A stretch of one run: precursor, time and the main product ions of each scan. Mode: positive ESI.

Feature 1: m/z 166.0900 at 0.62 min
mass <- c(77.039, 91.054, 93.068, 95.050, 103.055, 104.056, 105.044, 119.074, 120.083, 121.082)
relInt <- c(1005, 1824, 1721, 1708, 9999, 1273, 1382, 768, 8529, 928)

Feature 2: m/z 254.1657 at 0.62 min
mass <- c(98.061, 110.071, 125.075, 154.078, 167.117, 194.126, 195.043, 195.113, 196.118, 237.133)
relInt <- c(513, 300, 862, 319, 1781, 978, 339, 9999, 1191, 590)

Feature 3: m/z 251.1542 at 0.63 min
mass <- c(81.041, 98.057, 110.075, 111.076, 125.069, 146.069, 195.113, 222.030, 223.169, 251.156)
relInt <- c(640, 640, 1343, 929, 1053, 682, 9999, 682, 702, 1343)

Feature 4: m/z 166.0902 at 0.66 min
mass <- c(77.037, 79.052, 91.053, 93.070, 95.050, 103.054, 104.057, 105.043, 120.082, 121.079)
relInt <- c(880, 311, 1209, 1452, 1575, 9208, 1349, 1191, 9999, 817)

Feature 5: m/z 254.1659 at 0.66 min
mass <- c(98.060, 122.099, 125.071, 167.119, 168.118, 194.131, 195.114, 196.115, 220.107, 234.949)
relInt <- c(922, 353, 853, 2450, 530, 707, 9999, 2189, 422, 714)

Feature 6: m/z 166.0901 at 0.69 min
mass <- c(77.038, 79.050, 91.055, 93.068, 95.047, 103.055, 104.057, 105.045, 120.082, 121.087)
relInt <- c(1622, 807, 1361, 1214, 2478, 9999, 1474, 978, 7797, 1662)

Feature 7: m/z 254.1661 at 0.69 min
mass <- c(98.062, 122.102, 125.069, 126.081, 167.119, 194.129, 195.114, 196.118, 234.956, 254.162)
relInt <- c(1227, 828, 971, 848, 1769, 1084, 9999, 1299, 726, 981)

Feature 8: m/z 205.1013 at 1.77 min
mass <- c(91.054, 117.057, 118.066, 130.065, 142.067, 143.075, 144.080, 146.060, 147.064, 170.061)
relInt <- c(2695, 2182, 7695, 3012, 3391, 8871, 7265, 9999, 2724, 5419)

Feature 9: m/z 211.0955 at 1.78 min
mass <- c(98.060, 110.071, 125.068, 143.081, 154.057, 168.070, 183.091, 189.138, 196.063, 197.064)
relInt <- c(952, 1482, 846, 820, 873, 9999, 2566, 900, 2593, 1217)

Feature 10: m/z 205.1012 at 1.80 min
mass <- c(115.055, 118.066, 130.067, 132.079, 142.066, 143.074, 144.080, 146.060, 170.059, 188.070)
relInt <- c(2551, 4982, 1744, 2439, 3271, 5815, 5209, 9999, 1797, 2257)

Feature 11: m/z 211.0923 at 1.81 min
mass <- c(70.064, 110.070, 157.094, 168.069, 169.070, 176.073, 182.083, 183.091, 196.063, 197.068)
relInt <- c(1347, 4290, 1560, 9999, 1950, 1170, 1809, 4823, 6916, 1241)

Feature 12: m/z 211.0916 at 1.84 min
mass <- c(110.075, 138.123, 168.069, 169.072, 181.082, 182.088, 183.092, 184.092, 196.063, 197.067)
relInt <- c(404, 505, 9999, 1304, 514, 716, 4298, 1038, 5564, 1074)

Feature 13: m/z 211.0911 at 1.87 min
mass <- c(105.047, 110.073, 168.069, 169.074, 182.083, 183.091, 184.098, 193.074, 196.065, 197.065)
relInt <- c(361, 875, 9999, 762, 696, 2236, 356, 447, 5551, 1317)

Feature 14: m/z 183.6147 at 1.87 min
mass <- c(68.059, 70.061, 71.062, 82.053, 83.060, 86.094, 93.040, 110.071, 110.127, 111.070)
relInt <- c(696, 696, 630, 500, 3891, 587, 1087, 9999, 522, 543)

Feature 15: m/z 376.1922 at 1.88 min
mass <- c(149.027, 153.097, 155.111, 181.094, 229.157, 233.127, 239.139, 240.139, 312.192, 358.176)
relInt <- c(1554, 2256, 1578, 3056, 5537, 1528, 3508, 1854, 9999, 1629)

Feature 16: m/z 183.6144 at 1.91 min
mass <- c(81.040, 83.057, 93.044, 110.071, 111.077, 113.074, 116.076, 136.056, 149.097, 178.135)
relInt <- c(682, 1250, 4272, 9999, 637, 727, 523, 477, 682, 454)

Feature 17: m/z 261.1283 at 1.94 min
mass <- c(86.097, 91.053, 98.061, 107.048, 108.048, 136.077, 153.061, 154.070, 155.087, 188.109)
relInt <- c(1742, 1515, 2398, 9999, 985, 5175, 1843, 2500, 1616, 1086)

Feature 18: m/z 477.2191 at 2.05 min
mass <- c(150.054, 151.061, 157.100, 214.055, 229.156, 230.157, 237.120, 249.094, 263.065, 378.123)
relInt <- c(3999, 3171, 2184, 4621, 9999, 1655, 3403, 2505, 1080, 5034)

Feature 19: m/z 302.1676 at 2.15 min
mass <- c(70.064, 72.081, 84.042, 136.079, 147.077, 169.137, 197.128, 227.101, 233.128, 244.131)
relInt <- c(3757, 4152, 2203, 5507, 2597, 4377, 6640, 4238, 9999, 5454)

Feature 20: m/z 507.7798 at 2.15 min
mass <- c(155.092, 181.100, 217.122, 235.113, 266.131, 314.171, 346.152, 363.181, 473.218, 474.201)
relInt <- c(4091, 4985, 9999, 2998, 4379, 7289, 3689, 3891, 3747, 2824)

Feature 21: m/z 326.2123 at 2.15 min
mass <- c(70.063, 72.081, 116.074, 181.094, 183.148, 208.109, 213.126, 229.158, 276.168, 321.198)
relInt <- c(5834, 2004, 2204, 1848, 9999, 2182, 3161, 3252, 2851, 1937)

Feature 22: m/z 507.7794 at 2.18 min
mass <- c(155.094, 217.120, 237.125, 266.125, 314.171, 345.169, 346.155, 363.180, 473.221, 474.212)
relInt <- c(1655, 9999, 2097, 3845, 7094, 2549, 2242, 4004, 1587, 3730)

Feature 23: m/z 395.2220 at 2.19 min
mass <- c(70.064, 110.073, 155.094, 183.150, 217.117, 218.118, 249.095, 266.126, 328.146, 345.168)
relInt <- c(3100, 6430, 7865, 2368, 3889, 2485, 3508, 9999, 2018, 2192)

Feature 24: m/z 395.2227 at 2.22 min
mass <- c(110.070, 136.082, 155.094, 194.114, 217.118, 218.124, 249.100, 266.126, 328.156, 363.168)
relInt <- c(7309, 1554, 9999, 1345, 4663, 1230, 5405, 8305, 1461, 1671)

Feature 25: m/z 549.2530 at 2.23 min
mass <- c(70.059, 84.045, 147.078, 211.141, 229.159, 240.094, 241.083, 243.119, 244.130, 547.238)
relInt <- c(2741, 1578, 3296, 2522, 2824, 1938, 1662, 1440, 9999, 1523)

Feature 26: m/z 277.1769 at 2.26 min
mass <- c(70.066, 84.042, 86.095, 130.053, 169.134, 183.153, 184.150, 211.143, 227.105, 244.130)
relInt <- c(5136, 2827, 5165, 2370, 4619, 9999, 2978, 7475, 2766, 5136)

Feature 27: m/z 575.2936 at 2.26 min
mass <- c(120.079, 217.135, 226.120, 227.121, 245.127, 304.197, 331.164, 428.208, 447.255, 530.296)
relInt <- c(4483, 6497, 3445, 2774, 6161, 2380, 7447, 9999, 4424, 3585)

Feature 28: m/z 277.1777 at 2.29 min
mass <- c(70.064, 84.044, 130.051, 169.135, 183.150, 197.127, 211.145, 212.142, 227.108, 241.155)
relInt <- c(5502, 2614, 2553, 4072, 9999, 2097, 5380, 2158, 1946, 2066)

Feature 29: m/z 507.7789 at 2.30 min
mass <- c(155.095, 217.116, 235.125, 263.132, 266.124, 301.141, 312.190, 314.172, 363.176, 474.206)
relInt <- c(5039, 9999, 3044, 4963, 3608, 2707, 3608, 7558, 9813, 5302)

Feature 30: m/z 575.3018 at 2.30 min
mass <- c(120.085, 195.110, 217.135, 226.119, 234.122, 244.130, 245.126, 331.162, 332.168, 428.213)
relInt <- c(2191, 957, 9999, 2191, 1348, 1070, 3540, 5654, 1272, 7240)

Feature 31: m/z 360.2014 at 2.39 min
mass <- c(70.063, 104.053, 181.098, 183.150, 201.104, 229.156, 230.156, 294.182)
relInt <- c(1282, 843, 860, 665, 665, 9999, 1163, 330)

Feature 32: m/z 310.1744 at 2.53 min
mass <- c(70.063, 84.082, 104.052, 120.080, 130.086, 147.113, 217.133, 226.155, 244.167, 300.172)
relInt <- c(3859, 2324, 1632, 3593, 2342, 4809, 3166, 2369, 9999, 2289)

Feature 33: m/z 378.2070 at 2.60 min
mass <- c(70.065, 157.064, 167.080, 175.071, 195.076, 203.064, 212.104, 229.154, 300.122, 309.137)
relInt <- c(6718, 3889, 6059, 4126, 3200, 2910, 6244, 9999, 2883, 3200)

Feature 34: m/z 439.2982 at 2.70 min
mass <- c(70.064, 86.096, 98.059, 116.072, 183.150, 184.152, 211.146, 212.147, 229.155, 326.209)
relInt <- c(875, 1285, 467, 1151, 9237, 743, 9999, 1021, 2419, 1764)

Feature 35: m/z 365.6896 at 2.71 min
mass <- c(84.080, 147.114, 148.118, 167.080, 168.084, 217.125, 226.156, 244.165, 245.157, 314.289)
relInt <- c(1714, 3427, 1786, 4465, 1285, 1678, 1357, 9999, 2644, 1428)

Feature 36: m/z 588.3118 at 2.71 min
mass <- c(183.111, 199.109, 212.105, 217.135, 227.104, 229.122, 230.109, 245.129, 344.182, 345.181)
relInt <- c(1434, 5063, 1006, 3388, 5751, 1787, 1676, 2197, 9999, 1415)

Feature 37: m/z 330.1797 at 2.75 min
mass <- c(120.080, 141.104, 152.088, 169.096, 183.112, 217.133, 245.130, 270.163, 298.164, 299.158)
relInt <- c(2749, 5292, 3449, 9999, 2251, 6606, 3186, 5497, 3977, 3508)

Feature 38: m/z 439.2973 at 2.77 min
mass <- c(86.095, 116.069, 183.150, 184.151, 211.145, 212.148, 229.154, 324.223, 326.208, 327.210)
relInt <- c(1446, 2159, 7304, 1924, 9999, 1206, 4834, 763, 2030, 712)

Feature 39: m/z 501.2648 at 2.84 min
mass <- c(86.097, 136.074, 155.082, 183.094, 184.077, 213.090, 229.100, 230.114, 252.139, 255.150)
relInt <- c(2409, 2311, 2839, 5873, 7919, 3664, 9999, 8051, 2243, 2541)

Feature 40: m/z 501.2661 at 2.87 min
mass <- c(136.075, 155.082, 183.151, 213.089, 217.137, 230.115, 231.118, 261.124, 301.192, 337.229)
relInt <- c(2976, 3842, 3296, 2773, 3164, 9999, 2381, 2976, 2259, 3188)

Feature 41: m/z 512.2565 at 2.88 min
mass <- c(120.079, 136.076, 155.087, 217.135, 230.123, 233.127, 243.129, 261.118, 337.222, 359.197)
relInt <- c(3003, 7143, 3772, 9999, 5053, 3625, 2490, 2783, 3735, 2893)

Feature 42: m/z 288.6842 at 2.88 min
mass <- c(70.064, 95.060, 110.071, 111.074, 116.072, 166.068, 178.135, 206.132, 223.156, 251.151)
relInt <- c(397, 582, 9999, 776, 1025, 360, 4006, 508, 2355, 1828)

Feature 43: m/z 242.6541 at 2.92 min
mass <- c(130.067, 159.071, 160.071, 169.107, 172.076, 173.082, 184.079, 185.084)
relInt <- c(2929, 9999, 5541, 1338, 7006, 3440, 2102, 1401)

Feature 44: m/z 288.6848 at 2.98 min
mass <- c(70.064, 86.092, 93.043, 110.072, 116.069, 178.135, 179.138, 223.158, 224.157, 251.151)
relInt <- c(1056, 456, 557, 9999, 1722, 3198, 695, 2807, 716, 796)

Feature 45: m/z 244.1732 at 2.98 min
mass <- c(158.058, 159.068, 160.073, 160.944, 172.079, 185.079, 186.091, 199.101, 242.154, 244.172)
relInt <- c(508, 2075, 784, 493, 1190, 479, 769, 464, 435, 9999)

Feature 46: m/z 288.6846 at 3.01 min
mass <- c(70.066, 93.043, 103.097, 110.071, 116.071, 178.134, 206.132, 223.156, 224.165, 251.149)
relInt <- c(902, 947, 468, 9999, 2032, 3093, 1141, 2032, 788, 867)

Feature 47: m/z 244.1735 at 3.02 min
mass <- c(92.051, 159.069, 160.072, 162.053, 168.080, 172.079, 173.081, 200.109, 242.151, 244.172)
relInt <- c(429, 3303, 322, 295, 376, 2739, 550, 416, 806, 9999)

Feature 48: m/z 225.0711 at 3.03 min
mass <- c(116.069, 152.054, 153.054, 170.061, 171.064, 179.062, 180.064, 184.061, 197.072, 207.058)
relInt <- c(812, 888, 964, 1954, 1041, 9999, 3527, 736, 2081, 6093)

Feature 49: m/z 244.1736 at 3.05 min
mass <- c(118.062, 154.072, 159.067, 160.070, 172.076, 173.081, 185.083, 187.092, 204.124, 242.148)
relInt <- c(1844, 1310, 9999, 5336, 6015, 3057, 5774, 1407, 1602, 1602)

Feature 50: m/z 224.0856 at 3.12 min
mass <- c(147.073, 152.047, 168.047, 171.055, 179.061, 180.064, 181.075, 197.078, 207.056, 208.100)
relInt <- c(622, 3667, 933, 889, 9999, 3066, 1222, 867, 6288, 733)

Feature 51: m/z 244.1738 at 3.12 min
mass <- c(130.064, 159.067, 160.073, 172.074, 184.078, 185.083, 186.090, 198.094, 200.109, 244.172)
relInt <- c(680, 8813, 976, 2138, 581, 791, 1125, 754, 1014, 9999)

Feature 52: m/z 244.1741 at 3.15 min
mass <- c(117.053, 159.069, 160.070, 172.078, 173.087, 184.076, 185.083, 231.949, 242.152, 244.171)
relInt <- c(320, 2710, 684, 738, 293, 524, 418, 276, 524, 9999)

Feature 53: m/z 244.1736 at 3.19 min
mass <- c(130.063, 159.066, 160.069, 172.072, 173.079, 184.078, 185.082, 186.081, 188.122, 242.153)
relInt <- c(611, 9999, 1619, 5412, 611, 1583, 774, 720, 683, 1852)

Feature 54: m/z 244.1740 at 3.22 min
mass <- c(130.056, 146.062, 159.069, 160.073, 172.076, 173.082, 183.059, 184.075, 185.080, 242.155)
relInt <- c(721, 624, 9999, 2456, 6864, 2048, 624, 955, 1131, 1540)

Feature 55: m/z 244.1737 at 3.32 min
mass <- c(145.057, 158.060, 159.068, 160.074, 172.076, 173.079, 184.077, 185.083, 242.153, 244.170)
relInt <- c(327, 785, 7436, 1549, 4326, 576, 1055, 521, 937, 9999)

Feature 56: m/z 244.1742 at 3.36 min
mass <- c(131.071, 159.068, 160.075, 172.076, 173.083, 184.076, 186.086, 242.155, 244.171)
relInt <- c(210, 5922, 898, 1240, 371, 568, 251, 733, 9999)

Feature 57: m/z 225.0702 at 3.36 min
mass <- c(120.049, 130.039, 152.053, 153.042, 170.064, 179.059, 180.063, 197.073, 207.056, 208.057)
relInt <- c(437, 361, 1421, 317, 481, 9999, 1781, 1268, 2983, 1180)

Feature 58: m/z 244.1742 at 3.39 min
mass <- c(130.068, 159.069, 160.074, 172.075, 173.084, 184.078, 185.082, 186.092, 242.153, 244.171)
relInt <- c(546, 6049, 830, 2134, 804, 394, 343, 457, 940, 9999)

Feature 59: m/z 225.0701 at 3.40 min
mass <- c(152.050, 153.049, 171.054, 179.061, 180.064, 197.072, 207.058, 208.061, 225.068)
relInt <- c(729, 409, 481, 9999, 1205, 804, 3073, 676, 1109)

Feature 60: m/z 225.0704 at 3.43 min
mass <- c(152.049, 170.063, 171.053, 179.061, 180.065, 197.071, 207.056, 208.058)
relInt <- c(891, 318, 342, 9999, 1176, 564, 3027, 1161)

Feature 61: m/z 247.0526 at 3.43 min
mass <- c(159.067, 160.069, 161.085, 172.070, 173.080, 174.086, 244.174, 244.962, 245.174)
relInt <- c(4326, 3818, 574, 2119, 1081, 640, 2494, 309, 9999)

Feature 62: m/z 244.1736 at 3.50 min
mass <- c(130.064, 158.062, 159.068, 160.070, 172.075, 173.080, 184.078, 185.080, 242.154, 244.171)
relInt <- c(341, 433, 4511, 307, 1344, 498, 291, 474, 325, 9999)

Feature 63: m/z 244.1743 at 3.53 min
mass <- c(130.064, 158.059, 159.068, 160.075, 172.076, 173.086, 184.077, 186.086, 242.155, 244.171)
relInt <- c(206, 286, 5302, 524, 1559, 425, 568, 289, 956, 9999)

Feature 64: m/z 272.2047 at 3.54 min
mass <- c(159.068, 160.071, 172.079, 173.082, 184.077, 185.086, 186.089, 193.981, 270.188, 272.201)
relInt <- c(2438, 1385, 3740, 831, 2355, 1883, 1136, 1329, 2355, 9999)

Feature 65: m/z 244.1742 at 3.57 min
mass <- c(158.061, 159.068, 160.072, 172.077, 173.082, 184.076, 185.083, 186.089, 242.150, 244.171)
relInt <- c(316, 4365, 512, 2023, 483, 430, 366, 343, 525, 9999)

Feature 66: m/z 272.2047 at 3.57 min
mass <- c(130.069, 159.069, 172.078, 174.100, 184.077, 185.079, 186.134, 198.092, 270.190, 272.202)
relInt <- c(874, 5107, 3361, 874, 3989, 2922, 984, 1529, 5107, 9999)

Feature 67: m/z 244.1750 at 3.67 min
mass <- c(130.066, 159.068, 160.072, 172.076, 173.083, 184.078, 185.081, 186.092, 242.156, 244.171)
relInt <- c(195, 4838, 798, 1727, 496, 544, 258, 301, 387, 9999)

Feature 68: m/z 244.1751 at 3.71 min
mass <- c(120.043, 130.063, 159.068, 160.072, 172.075, 173.081, 184.077, 185.082, 186.087, 242.155)
relInt <- c(394, 327, 9999, 1359, 3729, 896, 1103, 581, 484, 1036)

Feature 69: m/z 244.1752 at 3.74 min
mass <- c(130.066, 158.060, 159.069, 160.072, 172.076, 173.081, 184.076, 185.081, 186.091, 242.154)
relInt <- c(376, 627, 9999, 1375, 4028, 908, 658, 579, 473, 858)

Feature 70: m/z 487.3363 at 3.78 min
mass <- c(242.152, 244.170, 245.170, 247.130, 260.164, 261.162, 357.236, 392.169, 392.851)
relInt <- c(1157, 9999, 2898, 313, 357, 313, 476, 378, 422)

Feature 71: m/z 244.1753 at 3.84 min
mass <- c(130.066, 158.060, 159.068, 160.073, 172.076, 173.081, 184.076, 185.084, 186.089, 242.155)
relInt <- c(347, 693, 9999, 1494, 3962, 1550, 1494, 427, 457, 1018)

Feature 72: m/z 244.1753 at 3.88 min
mass <- c(158.062, 159.068, 160.071, 172.075, 173.080, 184.076, 185.080, 186.092, 242.154)
relInt <- c(432, 9999, 1900, 3629, 834, 1017, 548, 339, 696)

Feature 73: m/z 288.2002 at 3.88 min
mass <- c(159.067, 160.072, 184.080, 186.088, 198.096, 199.100, 270.184, 271.188, 286.179, 288.197)
relInt <- c(4311, 1562, 1230, 1693, 2199, 1071, 9999, 1461, 781, 2012)

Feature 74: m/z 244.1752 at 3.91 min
mass <- c(158.059, 159.069, 160.072, 172.076, 173.080, 184.075, 185.083, 186.091, 242.154, 244.171)
relInt <- c(165, 4057, 676, 1571, 346, 450, 311, 204, 492, 9999)

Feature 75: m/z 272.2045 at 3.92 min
mass <- c(130.068, 159.069, 160.072, 168.083, 172.078, 173.082, 184.076, 185.084, 186.090, 270.186)
relInt <- c(712, 9878, 1299, 1513, 5340, 2883, 9999, 3736, 3827, 8594)

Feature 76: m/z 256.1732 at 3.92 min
mass <- c(158.061, 159.068, 160.076, 162.053, 172.075, 176.073, 183.070, 184.076, 198.091, 216.143)
relInt <- c(1071, 9999, 1089, 2715, 2428, 1250, 1964, 4838, 6269, 1018)

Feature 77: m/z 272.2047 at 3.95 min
mass <- c(159.068, 168.082, 172.075, 173.079, 184.076, 185.082, 186.086, 198.091, 199.101, 270.185)
relInt <- c(9999, 705, 3727, 1029, 6127, 3077, 1585, 482, 445, 5923)

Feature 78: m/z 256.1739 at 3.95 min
mass <- c(130.064, 146.062, 159.067, 172.077, 183.070, 184.077, 185.085, 186.084, 198.091, 199.097)
relInt <- c(1824, 1575, 9999, 2927, 2486, 5829, 3066, 1546, 7265, 1824)

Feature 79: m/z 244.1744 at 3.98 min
mass <- c(130.065, 158.060, 159.070, 160.074, 172.077, 173.082, 244.173)
relInt <- c(213, 201, 5190, 615, 2240, 379, 9999)

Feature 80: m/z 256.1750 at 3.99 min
mass <- c(159.070, 168.072, 172.074, 176.073, 177.047, 184.083, 185.083, 186.093, 198.088, 226.123)
relInt <- c(9999, 1852, 8642, 2284, 1975, 4321, 2284, 2346, 3210, 1975)

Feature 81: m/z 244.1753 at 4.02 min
mass <- c(130.065, 158.061, 159.069, 160.072, 172.076, 173.081, 184.076, 242.152, 244.172)
relInt <- c(251, 292, 4089, 663, 1960, 576, 137, 160, 9999)

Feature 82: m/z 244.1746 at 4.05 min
mass <- c(120.044, 158.059, 159.069, 160.071, 172.075, 173.080, 185.082, 186.088, 242.156)
relInt <- c(424, 555, 9999, 555, 3607, 663, 532, 354, 439)

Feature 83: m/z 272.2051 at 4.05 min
mass <- c(159.069, 160.075, 172.076, 173.078, 184.075, 185.084, 186.089, 198.092, 270.186, 272.202)
relInt <- c(3359, 949, 2710, 616, 2866, 2084, 1306, 655, 3037, 9999)

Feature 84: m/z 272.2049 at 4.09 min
mass <- c(159.069, 160.073, 168.083, 172.077, 173.080, 184.076, 185.083, 186.090, 270.187, 272.204)
relInt <- c(5307, 749, 460, 3315, 541, 2829, 2380, 1479, 4624, 9999)

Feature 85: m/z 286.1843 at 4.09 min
mass <- c(158.062, 159.068, 162.055, 172.080, 174.058, 184.079, 186.083, 198.091, 268.162, 284.193)
relInt <- c(5425, 9999, 3516, 3315, 3215, 7232, 3616, 6931, 2763, 3616)

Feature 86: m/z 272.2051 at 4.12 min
mass <- c(159.069, 160.072, 168.079, 172.077, 173.083, 184.077, 185.084, 186.090, 270.186, 272.202)
relInt <- c(4082, 475, 198, 2242, 552, 1772, 1614, 1055, 3535, 9999)

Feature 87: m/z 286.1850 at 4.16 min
mass <- c(159.068, 162.053, 172.077, 175.066, 183.073, 184.075, 188.072, 198.091, 284.208, 286.184)
relInt <- c(5434, 2164, 3952, 1930, 1623, 2376, 1553, 5034, 1623, 9999)

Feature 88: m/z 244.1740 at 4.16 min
mass <- c(120.079, 144.074, 145.062, 159.068, 161.067, 172.080, 173.080, 174.091, 200.082, 242.150)
relInt <- c(958, 1265, 766, 9999, 881, 5174, 1494, 1149, 996, 575)

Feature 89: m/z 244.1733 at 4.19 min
mass <- c(100.046, 117.074, 147.073, 159.068, 160.075, 172.075, 173.075, 186.082, 242.168, 244.172)
relInt <- c(724, 771, 701, 3154, 1005, 608, 1495, 537, 561, 9999)

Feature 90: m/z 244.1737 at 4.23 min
mass <- c(130.071, 131.076, 144.043, 154.072, 159.068, 161.081, 172.071, 206.049, 242.155, 244.171)
relInt <- c(641, 865, 1315, 961, 4392, 865, 1859, 961, 1250, 9999)

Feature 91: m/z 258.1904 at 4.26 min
mass <- c(146.058, 159.069, 160.070, 172.076, 173.080, 175.064, 184.077, 185.084, 188.072, 256.170)
relInt <- c(1590, 9999, 1196, 5584, 2119, 7233, 6765, 5423, 2440, 9032)

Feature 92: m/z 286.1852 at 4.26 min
mass <- c(158.061, 159.068, 160.073, 162.055, 172.073, 183.072, 184.074, 186.091, 198.091, 286.182)
relInt <- c(2149, 4314, 2966, 3305, 2502, 2844, 2939, 2136, 4314, 9999)

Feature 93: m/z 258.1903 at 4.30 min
mass <- c(147.069, 159.069, 160.075, 172.076, 173.083, 175.063, 184.078, 185.084, 188.073, 258.187)
relInt <- c(160, 2739, 500, 1957, 562, 1029, 222, 133, 143, 9999)

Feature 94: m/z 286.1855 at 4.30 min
mass <- c(159.069, 162.055, 172.077, 183.071, 184.076, 185.080, 198.091, 199.095, 212.109, 286.183)
relInt <- c(8383, 2790, 2839, 1518, 4443, 2136, 4519, 2284, 1827, 9999)

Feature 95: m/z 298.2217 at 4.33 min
mass <- c(120.044, 159.068, 160.089, 161.081, 172.075, 199.101, 210.095, 212.110, 214.124, 296.206)
relInt <- c(3168, 9999, 2377, 2870, 9803, 2277, 3763, 2773, 2673, 6630)

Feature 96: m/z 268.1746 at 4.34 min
mass <- c(158.060, 159.068, 168.082, 172.076, 173.084, 184.077, 185.084, 186.093, 198.093)
relInt <- c(339, 3403, 1789, 1854, 459, 9999, 5165, 1672, 765)

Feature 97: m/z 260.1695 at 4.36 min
mass <- c(146.060, 147.068, 175.063, 176.071, 186.060, 188.071, 189.085, 200.106, 258.170, 260.166)
relInt <- c(2054, 657, 6303, 821, 1561, 1701, 434, 833, 915, 9999)

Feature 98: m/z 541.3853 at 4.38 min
mass <- c(159.065, 270.185, 271.193, 272.202, 273.200, 323.887, 341.158, 375.672, 489.487)
relInt <- c(312, 9999, 2737, 7104, 1108, 312, 388, 312, 322)

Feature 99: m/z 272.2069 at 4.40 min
mass <- c(159.070, 160.073, 168.081, 172.077, 173.080, 184.076, 185.083, 186.090, 270.187, 272.203)
relInt <- c(3191, 443, 511, 2405, 389, 2920, 1935, 699, 3681, 9999)

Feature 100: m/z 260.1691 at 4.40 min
mass <- c(146.058, 147.066, 175.064, 176.060, 186.064, 187.060, 188.074, 252.946, 258.157, 260.165)
relInt <- c(1442, 1346, 4733, 1183, 1020, 571, 816, 816, 1142, 9999)

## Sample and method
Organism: Pseudomonas aeruginosa
Instrument: microTOF LC
Extract: ethyl acetate/methanol
Strain: PA14
Genotype: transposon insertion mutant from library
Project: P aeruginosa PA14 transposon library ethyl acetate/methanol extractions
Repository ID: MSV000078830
